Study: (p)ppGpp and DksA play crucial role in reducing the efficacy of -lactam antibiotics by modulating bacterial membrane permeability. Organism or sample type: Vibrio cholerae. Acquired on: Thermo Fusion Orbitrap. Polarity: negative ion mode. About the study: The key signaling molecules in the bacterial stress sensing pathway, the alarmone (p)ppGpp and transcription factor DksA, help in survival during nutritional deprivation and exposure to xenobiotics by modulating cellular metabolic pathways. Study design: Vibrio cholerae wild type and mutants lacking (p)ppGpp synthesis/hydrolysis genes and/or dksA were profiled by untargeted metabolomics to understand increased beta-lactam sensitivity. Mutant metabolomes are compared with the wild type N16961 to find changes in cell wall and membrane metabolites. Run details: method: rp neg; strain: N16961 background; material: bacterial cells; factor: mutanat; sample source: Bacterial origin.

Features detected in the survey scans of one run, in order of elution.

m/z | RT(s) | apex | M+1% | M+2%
141.0556 | 203 | 3.8e3 | - | -
124.8944 | 203 | 3.4e3 | - | -
393.8498 | 203 | 3.3e3 | - | -
257.0781 | 205 | 3.3e4 | - | -
134.8647 | 205 | 2.3e4 | - | -
213.0041 | 205 | 1.4e4 | - | -
163.9287 | 205 | 5.9e3 | - | -
209.0043 | 205 | 4.7e3 | - | -
514.8935 | 205 | 3.7e3 | - | -
232.9445 | 205 | 3.5e3 | - | -
206.8402 | 205 | 3.5e3 | - | -
128.8779 | 205 | 3.3e3 | - | -
281.8541 | 205 | 2.8e3 | - | -
134.0471 | 207 | 3.0e4 | - | -
371.9012 | 207 | 2.6e4 | - | -
439.8887 | 207 | 9.8e3 | - | -
189.8706 | 207 | 8.1e3 | - | -
184.9159 | 207 | 7.8e3 | - | -
392.8684 | 207 | 6.7e3 | - | -
229.9373 | 207 | 6.5e3 | - | -
266.8509 | 207 | 4.8e3 | - | -
433.8369 | 207 | 4.3e3 | - | -
250.9210 | 207 | 4.0e3 | - | -
112.0402 | 207 | 4.0e3 | - | -
462.8784 | 207 | 3.1e3 | - | -
363.8930 | 207 | 3.1e3 | - | -
443.8311 | 207 | 3.0e3 | - | -
115.0034 | 207 | 2.9e3 | - | -
311.9437 | 207 | 2.7e3 | - | -
112.0038 | 207 | 2.4e3 | - | -
275.8799 | 208 | 2.3e4 | - | -
91.0145 | 208 | 1.3e4 | - | -
269.8452 | 208 | 6.6e3 | - | -
244.9856 | 208 | 4.2e3 | - | -
543.8249 | 208 | 3.9e3 | - | -
191.9295 | 208 | 3.8e3 | - | -
296.9477 | 208 | 3.6e3 | - | -
505.8190 | 208 | 2.7e3 | - | -
657.1335 | 210 | 6.0e3 | - | -
361.8724 | 210 | 5.3e3 | - | -
91.2348 | 210 | 5.1e3 | - | -
418.9161 | 210 | 4.1e3 | - | -
88.0119 | 210 | 4.0e3 | - | -
140.0351 | 210 | 2.7e3 | - | -
393.8940 | 210 | 2.5e3 | - | -
115.9205 | 212 | 3.0e4 | - | -
374.9069 | 212 | 4.7e3 | - | -
420.8688 | 212 | 3.6e3 | - | -
223.9021 | 212 | 3.4e3 | - | -
158.0457 | 212 | 3.3e3 | - | -
304.8695 | 212 | 3.0e3 | - | -
146.9232 | 214 | 2.2e4 | - | -
170.0458 | 214 | 8.5e3 | - | -
320.9039 | 214 | 7.5e3 | - | -
749.1331 | 214 | 5.6e3 | - | -
452.9231 | 214 | 5.5e3 | - | -
269.9066 | 214 | 5.1e3 | - | -
291.8837 | 214 | 4.8e3 | - | -
286.9083 | 214 | 4.5e3 | - | -
174.8870 | 214 | 3.9e3 | - | -
264.9346 | 214 | 3.9e3 | - | -
463.8962 | 214 | 3.4e3 | - | -
420.2508 | 214 | 3.2e3 | - | -
429.8599 | 214 | 2.9e3 | - | -
159.0298 | 216 | 7.2e3 | - | -
188.0564 | 216 | 6.8e3 | - | -
357.8731 | 216 | 4.6e3 | - | -
181.9376 | 216 | 3.7e3 | - | -
151.0399 | 216 | 3.4e3 | - | -
678.0958 | 217 | 2.6e4 | 25 | -
375.8781 | 217 | 2.0e4 | - | -
320.8865 | 217 | 7.2e3 | - | -
367.9067 | 217 | 6.8e3 | - | -
149.0242 | 217 | 5.1e3 | - | -
284.8384 | 217 | 4.5e3 | - | -
316.8748 | 217 | 4.2e3 | - | -
514.8935 | 217 | 4.0e3 | - | -
118.9323 | 217 | 3.9e3 | - | -
259.0226 | 217 | 3.4e3 | - | -
323.9094 | 219 | 6.7e3 | - | -
164.9474 | 219 | 5.9e3 | - | -
191.9315 | 219 | 4.4e3 | - | -
246.9653 | 219 | 3.8e3 | - | -
297.8619 | 219 | 3.8e3 | - | -
509.7962 | 219 | 3.2e3 | - | -
531.8840 | 219 | 3.1e3 | - | -
689.0880 | 221 | 9.8e3 | - | -
155.0712 | 221 | 3.8e3 | - | -
160.8437 | 221 | 3.7e3 | - | -
121.9044 | 221 | 3.2e3 | - | -
249.9640 | 221 | 3.1e3 | - | -
104.9280 | 221 | 2.6e3 | - | -
115.9205 | 223 | 3.5e4 | - | -
378.0980 | 223 | 2.1e4 | - | -
365.8838 | 223 | 7.5e3 | - | -
456.8789 | 223 | 5.0e3 | - | -
233.9469 | 223 | 4.0e3 | - | -
385.8678 | 223 | 3.3e3 | - | -
181.0505 | 223 | 3.2e3 | - | -
325.9064 | 223 | 3.2e3 | - | -
336.8908 | 223 | 3.1e3 | - | -
111.0198 | 224 | 3.4e4 | - | -
127.0399 | 224 | 2.3e4 | - | -
464.0983 | 224 | 2.0e4 | 20 | -
146.9612 | 224 | 1.2e4 | - | -
376.0667 | 224 | 9.3e3 | - | -
195.8552 | 224 | 6.7e3 | - | -
343.8938 | 224 | 6.6e3 | - | -
201.1132 | 224 | 3.5e3 | - | -
282.9410 | 224 | 3.3e3 | - | -
218.8760 | 224 | 3.2e3 | - | -
183.0274 | 226 | 1.4e4 | - | -
163.0399 | 226 | 1.3e4 | - | -
281.0257 | 226 | 1.1e4 | - | -
98.0245 | 226 | 8.7e3 | - | -
343.8673 | 226 | 5.4e3 | - | -
126.8808 | 226 | 5.0e3 | - | -
194.8556 | 226 | 4.8e3 | - | -
136.8629 | 228 | 8.6e3 | - | -
551.0823 | 228 | 8.4e3 | - | -
526.1303 | 228 | 4.7e3 | - | -
507.8761 | 228 | 4.5e3 | - | -
139.0399 | 228 | 3.5e3 | - | -
172.8320 | 228 | 3.4e3 | - | -
91.0548 | 228 | 3.3e3 | - | -
213.1132 | 228 | 2.5e3 | - | -
91.0141 | 230 | 1.8e4 | - | -
178.0873 | 230 | 6.2e3 | - | -
179.0349 | 230 | 5.4e3 | - | -
362.9411 | 230 | 4.7e3 | - | -
469.9132 | 231 | 4.0e3 | - | -
248.8872 | 231 | 3.3e3 | - | -
144.0665 | 233 | 1.7e4 | - | -
535.6176 | 233 | 1.1e4 | - | -
238.1086 | 233 | 6.0e3 | - | -
153.8998 | 233 | 4.5e3 | - | -
257.9548 | 233 | 4.0e3 | - | -
188.8614 | 233 | 3.2e3 | - | -
217.1194 | 235 | 1.2e4 | - | -
171.0298 | 235 | 1.1e4 | - | -
135.0310 | 235 | 8.9e3 | - | -
177.0404 | 235 | 4.3e3 | - | -
94.9948 | 235 | 4.1e3 | - | -
111.0086 | 235 | 3.2e3 | - | -
486.0470 | 237 | 2.3e4 | - | -
376.0667 | 237 | 1.8e4 | - | -
90.9925 | 237 | 1.4e4 | - | -
593.1561 | 237 | 1.0e4 | - | -
449.5754 | 237 | 6.7e3 | - | -
187.1088 | 237 | 4.9e3 | - | -
199.0976 | 237 | 3.5e3 | - | -
244.9856 | 237 | 3.4e3 | - | -
385.1078 | 239 | 1.1e4 | - | -
931.0880 | 239 | 9.2e3 | - | -
143.0348 | 239 | 8.3e3 | - | -
85.0293 | 239 | 4.7e3 | - | -
125.0243 | 239 | 3.0e3 | - | -
900.1581 | 240 | 2.4e4 | 28 | -
465.0399 | 240 | 2.1e4 | 20 | -
922.1394 | 240 | 6.8e3 | - | -
146.9876 | 240 | 3.2e3 | - | -
91.0142 | 242 | 1.5e4 | - | -
91.0114 | 242 | 1.2e4 | - | -
614.6525 | 242 | 8.2e3 | - | -
630.1170 | 242 | 7.4e3 | 56 | -
153.8685 | 242 | 4.1e3 | - | -
375.8439 | 242 | 3.6e3 | - | -
161.8756 | 242 | 3.5e3 | - | -
147.9700 | 242 | 3.3e3 | - | -
233.9469 | 242 | 2.9e3 | - | -
208.9365 | 244 | 6.4e3 | - | -
217.8501 | 244 | 5.3e3 | - | -
488.8287 | 244 | 4.2e3 | - | -
201.8892 | 244 | 3.8e3 | - | -
131.9442 | 244 | 3.7e3 | - | -
140.0352 | 244 | 3.6e3 | - | -
393.8497 | 244 | 3.5e3 | - | -
112.0402 | 244 | 3.3e3 | - | -
500.0960 | 246 | 1.1e4 | - | -
511.8530 | 246 | 4.9e3 | - | -
174.8287 | 246 | 4.0e3 | - | -
211.9146 | 246 | 3.7e3 | - | -
181.0717 | 246 | 2.9e3 | - | -
165.8943 | 246 | 2.8e3 | - | -
466.0871 | 247 | 1.7e4 | 32 | -
209.0667 | 247 | 8.7e3 | - | -
100.0038 | 247 | 5.8e3 | - | -
463.8961 | 247 | 5.7e3 | - | -
222.8299 | 247 | 3.2e3 | - | -
374.0872 | 249 | 3.5e4 | - | -
116.0351 | 249 | 3.0e4 | - | -
180.8996 | 249 | 1.5e4 | - | -
91.0144 | 249 | 1.3e4 | - | -
147.0120 | 249 | 1.3e4 | - | -
223.8395 | 249 | 1.0e4 | - | -
91.2349 | 249 | 8.0e3 | - | -
90.7730 | 249 | 7.1e3 | - | -
173.0455 | 249 | 5.4e3 | - | -
94.9948 | 249 | 3.7e3 | - | -
346.0560 | 249 | 3.5e3 | - | -
